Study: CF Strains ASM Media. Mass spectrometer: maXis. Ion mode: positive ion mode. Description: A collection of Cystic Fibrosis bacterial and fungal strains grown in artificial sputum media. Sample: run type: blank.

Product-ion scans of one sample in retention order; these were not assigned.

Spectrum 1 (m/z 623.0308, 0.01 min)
[(123.9966, 9);(125.9890, 10);(227.9226, 8);(269.9421, 9);(289.9401, 10);(290.9261, 10);(349.9634, 14);(393.9706, 28);(413.9742, 39);(415.9688, 29);(433.9786, 11);(455.9862, 31);(457.9886, 12);(475.9957, 23);(476.9969, 9);(477.9870, 45);(538.0112, 10);(540.0058, 100);(541.0041, 11);(558.0163, 42);(559.0150, 11);(623.0327, 92)]

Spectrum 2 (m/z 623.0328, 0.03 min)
[(291.9376, 12);(331.9532, 31);(333.9456, 8);(351.9566, 18);(352.9430, 10);(353.9543, 11);(354.9442, 10);(393.9710, 19);(413.9759, 25);(415.9652, 15);(455.9863, 22);(456.9855, 13);(457.9831, 8);(475.9939, 26);(477.9874, 38);(478.9858, 14);(494.0033, 8);(540.0058, 97);(541.0107, 14);(558.0199, 27);(602.0258, 9);(623.0331, 100)]

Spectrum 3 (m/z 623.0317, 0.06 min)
[(247.9309, 7);(289.9416, 10);(291.9396, 7);(309.9480, 7);(310.9953, 8);(311.9428, 7);(331.9532, 11);(351.9631, 7);(393.9680, 18);(395.9690, 10);(411.9729, 9);(413.9762, 8);(415.9695, 15);(455.9894, 23);(475.9915, 28);(477.9880, 47);(540.0057, 98);(541.0057, 17);(558.0180, 28);(559.0157, 8);(602.0201, 8);(623.0336, 100)]

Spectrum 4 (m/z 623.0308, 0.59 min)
[(144.0037, 8);(204.9726, 13);(289.9398, 11);(290.9266, 9);(329.9573, 10);(331.9498, 10);(349.9657, 11);(350.9446, 8);(353.9561, 9);(393.9713, 12);(395.9661, 9);(413.9794, 18);(455.9850, 19);(457.9858, 15);(475.9931, 28);(477.9888, 37);(478.9804, 23);(540.0050, 89);(541.0068, 23);(558.0157, 43);(559.0211, 9);(623.0311, 100)]

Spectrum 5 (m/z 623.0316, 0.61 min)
[(125.9879, 8);(245.9361, 6);(246.9249, 6);(289.9429, 12);(331.9518, 9);(351.9605, 12);(353.9536, 6);(371.9619, 8);(393.9697, 11);(395.9699, 6);(413.9732, 13);(414.9552, 6);(415.9704, 6);(455.9847, 13);(457.9817, 9);(475.9926, 17);(477.9925, 38);(540.0037, 81);(541.0072, 11);(558.0148, 21);(559.0240, 10);(623.0299, 100)]

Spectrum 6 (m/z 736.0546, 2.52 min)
[(115.0362, 18);(115.0609, 13);(116.0353, 9);(188.9658, 9);(334.9244, 7);(364.9185, 10);(390.8710, 9);(418.9836, 13);(450.7482, 7);(473.4326, 9);(532.8392, 7);(536.7973, 9);(571.8001, 13);(574.8940, 8);(587.7578, 10);(589.8850, 12);(606.2431, 15);(636.1562, 8);(644.0095, 100);(644.0976, 10);(645.0167, 23);(646.5416, 10)]

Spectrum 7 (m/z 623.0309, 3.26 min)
[(102.0417, 8);(125.9897, 8);(245.9383, 12);(248.9744, 9);(267.9360, 9);(269.9390, 8);(287.9455, 8);(289.9434, 10);(331.9514, 33);(351.9576, 9);(393.9696, 20);(395.9741, 11);(413.9810, 13);(415.9711, 10);(455.9871, 24);(457.9857, 16);(475.9958, 33);(477.9856, 43);(540.0059, 86);(541.0061, 13);(558.0168, 25);(623.0322, 100)]

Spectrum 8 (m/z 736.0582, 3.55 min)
[(106.9672, 9);(115.0354, 10);(115.0887, 10);(131.0021, 14);(316.9676, 14);(364.9489, 11);(424.9085, 10);(482.8083, 13);(494.8372, 10);(498.8072, 13);(499.9444, 15);(518.7457, 9);(539.0104, 13);(547.0055, 11);(548.9925, 10);(554.8160, 13);(555.9965, 10);(594.9897, 15);(622.0391, 9);(644.0109, 100);(645.0024, 15);(647.0018, 10)]

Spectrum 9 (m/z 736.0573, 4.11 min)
[(82.9402, 10);(115.0361, 10);(234.8476, 8);(351.1080, 8);(364.7365, 11);(383.9538, 8);(398.9139, 8);(408.7567, 13);(417.8819, 10);(493.9092, 8);(551.8096, 8);(564.6879, 8);(564.7635, 7);(566.9415, 9);(579.7950, 8);(633.9925, 11);(638.0131, 7);(643.8105, 8);(644.0125, 100);(645.0136, 11);(693.1420, 7);(699.4312, 9)]

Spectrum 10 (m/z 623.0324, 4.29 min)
[(243.9420, 7);(245.9362, 7);(268.9813, 12);(274.9303, 9);(287.9457, 11);(289.9434, 14);(311.9415, 7);(331.9533, 6);(393.9711, 12);(415.9739, 17);(435.9861, 7);(457.9911, 13);(475.9927, 23);(477.9899, 63);(478.9690, 8);(494.0010, 7);(519.9959, 12);(540.0056, 100);(541.0123, 8);(558.0185, 29);(559.0303, 11);(623.0321, 96)]

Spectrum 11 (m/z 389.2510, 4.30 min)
[(131.0029, 19);(136.9318, 16);(186.9030, 15);(188.9549, 13);(201.0114, 19);(205.0049, 15);(210.8927, 11);(234.9268, 11);(253.9751, 11);(273.0625, 11);(294.8962, 13);(299.1271, 8);(363.2724, 14);(387.2354, 15);(389.2497, 100)]

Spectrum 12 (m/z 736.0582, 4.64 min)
[(80.0137, 12);(80.9482, 10);(112.9913, 11);(115.0338, 25);(173.0959, 11);(205.9166, 11);(372.8022, 12);(438.9379, 10);(449.1881, 10);(487.7127, 11);(514.9135, 11);(542.9728, 13);(549.9151, 12);(555.1110, 11);(590.9429, 12);(596.4938, 10);(622.0242, 16);(622.2397, 11);(643.8808, 10);(644.0060, 100);(645.0117, 26);(729.6374, 12)]

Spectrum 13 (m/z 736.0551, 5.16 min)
[(115.0375, 35);(146.9748, 18);(164.9864, 14);(205.0079, 13);(230.9405, 11);(267.0943, 14);(268.8744, 11);(279.0009, 15);(302.7932, 13);(304.8565, 12);(319.9371, 15);(368.9209, 11);(382.8564, 11);(423.1897, 12);(490.1748, 11);(616.0280, 12);(622.0422, 12);(642.1576, 13);(644.0100, 100);(645.0082, 14);(646.0302, 11);(647.0330, 12)]

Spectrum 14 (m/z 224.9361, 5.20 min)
[(91.0553, 8);(93.0675, 17);(105.9357, 8);(108.9122, 5);(115.0376, 10);(116.9601, 14);(118.0570, 10);(118.9485, 14);(122.9050, 11);(130.9997, 13);(132.0060, 16);(176.0718, 14);(179.0604, 100);(180.0600, 9);(181.0764, 14);(183.0505, 19);(197.0629, 7);(202.8617, 12);(207.0559, 52);(208.0545, 14);(209.0636, 10);(210.0161, 12)]

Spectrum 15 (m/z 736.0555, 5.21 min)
[(115.0396, 8);(123.0770, 10);(149.0182, 13);(184.0686, 8);(203.1139, 8);(226.9911, 11);(227.9145, 8);(274.8361, 11);(337.8890, 8);(346.7156, 9);(432.9065, 11);(433.0031, 9);(471.7953, 10);(476.7261, 8);(490.9848, 10);(506.7685, 12);(512.8997, 12);(524.6215, 9);(526.7868, 10);(631.9024, 8);(635.0193, 11);(644.0115, 100)]

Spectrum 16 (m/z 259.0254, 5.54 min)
[(55.9203, 5);(82.9788, 26);(98.9846, 17);(112.9954, 9);(131.0014, 100);(141.9194, 15);(149.0098, 16);(149.0277, 13);(150.0122, 15);(154.0169, 13);(159.0731, 9);(162.0579, 15);(167.0173, 12);(167.0481, 9);(175.0701, 21);(177.0649, 6);(179.1075, 9);(183.0907, 8);(186.9872, 12);(226.0903, 15)]

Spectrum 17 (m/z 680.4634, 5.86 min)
[(149.0105, 22);(201.9110, 36);(256.8337, 25);(309.8548, 44);(375.0194, 32);(398.8851, 45);(405.2106, 24);(410.8079, 35);(418.6737, 31);(446.7596, 26);(492.8792, 43);(495.0043, 43);(543.9356, 40);(547.0602, 29);(560.9844, 32);(565.3149, 28);(586.0328, 28);(595.0273, 24);(622.0178, 39);(655.8540, 25);(677.3217, 36);(680.4555, 100)]

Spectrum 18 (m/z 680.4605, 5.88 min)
[(113.0611, 22);(115.0886, 26);(151.0022, 20);(164.9251, 24);(174.0412, 26);(233.0687, 25);(258.1899, 23);(306.8812, 20);(357.8782, 17);(398.9056, 17);(492.0242, 25);(511.1043, 24);(520.7078, 17);(527.0320, 18);(563.3561, 17);(582.8763, 20);(603.2513, 18);(619.0998, 19);(622.0328, 22);(654.6237, 18);(678.3993, 18);(680.4692, 100)]

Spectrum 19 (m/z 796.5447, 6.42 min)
[(98.0967, 54);(117.0956, 100);(142.9491, 45);(151.0023, 54);(205.0448, 40);(246.9847, 38);(267.2631, 39);(294.8416, 50);(365.0402, 46);(402.0127, 54);(474.1598, 41);(478.2287, 41);(487.1642, 38);(503.0072, 38);(505.0065, 43);(572.2568, 54);(591.1655, 41);(633.6571, 56);(659.5974, 39);(694.0109, 39);(756.5738, 39);(796.5391, 98)]

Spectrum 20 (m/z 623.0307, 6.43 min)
[(247.9354, 10);(267.9384, 10);(269.9362, 14);(270.9429, 9);(287.9465, 19);(289.9400, 17);(290.9599, 9);(351.9616, 16);(353.9543, 11);(393.9686, 34);(413.9796, 19);(415.9720, 14);(455.9886, 38);(457.9702, 13);(475.9934, 29);(477.9908, 41);(478.9898, 10);(540.0045, 86);(541.0082, 33);(558.0104, 24);(559.0175, 16);(623.0331, 100)]

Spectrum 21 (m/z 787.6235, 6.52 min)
[(70.9659, 13);(117.0891, 14);(118.0958, 14);(125.0986, 13);(146.9819, 12);(175.1377, 18);(184.0714, 100);(231.9504, 11);(241.7549, 15);(265.0319, 15);(313.2661, 14);(349.2592, 11);(418.8739, 12);(427.1284, 12);(430.8998, 11);(436.8208, 12);(497.1572, 12);(545.0084, 13);(605.5504, 27);(605.6171, 12);(661.1044, 13);(773.5469, 14)]

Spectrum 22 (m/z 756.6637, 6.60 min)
[(95.9897, 11);(115.0738, 12);(116.0761, 10);(155.0771, 10);(175.8029, 11);(177.0069, 11);(184.0719, 100);(185.0731, 12);(201.1186, 11);(227.0540, 10);(247.0692, 11);(296.1916, 11);(315.1266, 10);(357.1683, 11);(481.0675, 13);(482.3371, 9);(484.3255, 14);(571.6581, 10);(644.0204, 15);(657.3635, 10);(700.2886, 10);(753.5699, 11)]

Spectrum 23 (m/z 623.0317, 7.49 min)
[(105.9972, 14);(125.9903, 14);(270.0058, 10);(287.9485, 12);(289.9402, 22);(290.9200, 12);(331.9545, 27);(351.9492, 15);(352.9323, 11);(353.9600, 12);(354.9368, 11);(393.9739, 23);(413.9750, 23);(415.9742, 12);(455.9921, 14);(475.9966, 28);(477.9924, 55);(540.0040, 87);(541.0087, 20);(558.0133, 37);(559.0302, 10);(623.0356, 100)]

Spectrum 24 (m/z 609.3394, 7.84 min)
[(89.0613, 12);(175.1286, 7);(177.1310, 10);(242.7758, 6);(245.8296, 7);(273.1806, 6);(307.1180, 10);(311.2565, 9);(357.0401, 9);(376.0755, 6);(397.1962, 9);(415.2444, 7);(446.7141, 7);(456.7695, 9);(469.2851, 10);(483.9094, 7);(493.2861, 10);(515.0892, 6);(549.3557, 8);(567.0422, 9);(602.0361, 7);(609.3340, 100)]

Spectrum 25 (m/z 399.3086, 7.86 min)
[(95.0841, 10);(120.0784, 13);(137.9058, 8);(139.0965, 12);(157.9643, 9);(173.9285, 9);(184.0743, 9);(210.9734, 8);(233.1446, 10);(245.9360, 10);(247.9289, 8);(257.1146, 9);(283.2700, 11);(295.1897, 8);(311.3022, 11);(339.2111, 8);(341.3504, 9);(347.1298, 11);(352.2074, 11);(357.1490, 8);(397.1764, 8);(399.3053, 100)]

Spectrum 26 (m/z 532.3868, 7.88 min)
[(116.0803, 20);(117.0912, 32);(121.0606, 19);(145.0984, 18);(158.9051, 17);(167.8452, 17);(184.0710, 17);(191.0070, 16);(207.1049, 18);(221.0227, 16);(234.1199, 17);(250.8075, 18);(293.1815, 19);(333.1478, 14);(357.1265, 19);(371.1497, 16);(385.2282, 14);(439.1919, 14);(448.0343, 16);(469.2248, 18);(486.2693, 17);(532.3916, 100)]

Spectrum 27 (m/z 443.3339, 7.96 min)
[(135.1163, 10);(169.0036, 6);(205.1953, 10);(213.1703, 6);(243.1319, 11);(264.2683, 10);(306.9366, 5);(319.1971, 5);(327.2596, 9);(333.1874, 7);(335.1570, 6);(386.6845, 6);(399.2428, 7);(421.3178, 6);(440.2502, 10);(443.3324, 100)]

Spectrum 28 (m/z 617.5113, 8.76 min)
[(96.0443, 43);(181.0418, 48);(184.0795, 52);(233.1725, 58);(271.1022, 42);(286.1754, 46);(297.1438, 51);(323.9141, 53);(329.9706, 42);(335.0416, 40);(392.0085, 39);(393.9655, 41);(395.9660, 40);(413.9727, 61);(455.9837, 41);(477.9926, 75);(478.0600, 42);(531.4600, 40);(540.0101, 100);(556.2695, 39);(568.5925, 53);(617.5157, 44)]

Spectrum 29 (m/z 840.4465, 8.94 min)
[(157.1534, 14);(184.0745, 100);(185.0744, 13);(186.0750, 17);(195.1530, 16);(245.9205, 18);(260.8896, 12);(264.2693, 15);(415.1797, 14);(424.3145, 14);(482.1271, 13);(506.1774, 15);(566.2144, 15);(577.5225, 17);(606.2040, 12);(660.6207, 15);(661.6000, 14);(702.5887, 14);(725.5515, 15);(778.5988, 19);(781.5396, 15);(823.4423, 13)]

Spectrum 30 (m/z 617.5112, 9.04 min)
[(66.9957, 28);(111.0473, 26);(133.0838, 27);(186.0912, 21);(213.1097, 24);(264.2652, 20);(274.0948, 20);(283.9631, 20);(310.3105, 22);(317.7076, 30);(334.9354, 21);(353.9668, 24);(393.9702, 24);(413.9816, 20);(415.9740, 21);(477.9950, 59);(539.9995, 100);(558.0051, 19);(615.5044, 27);(615.5864, 51);(615.7066, 27);(617.5099, 42)]
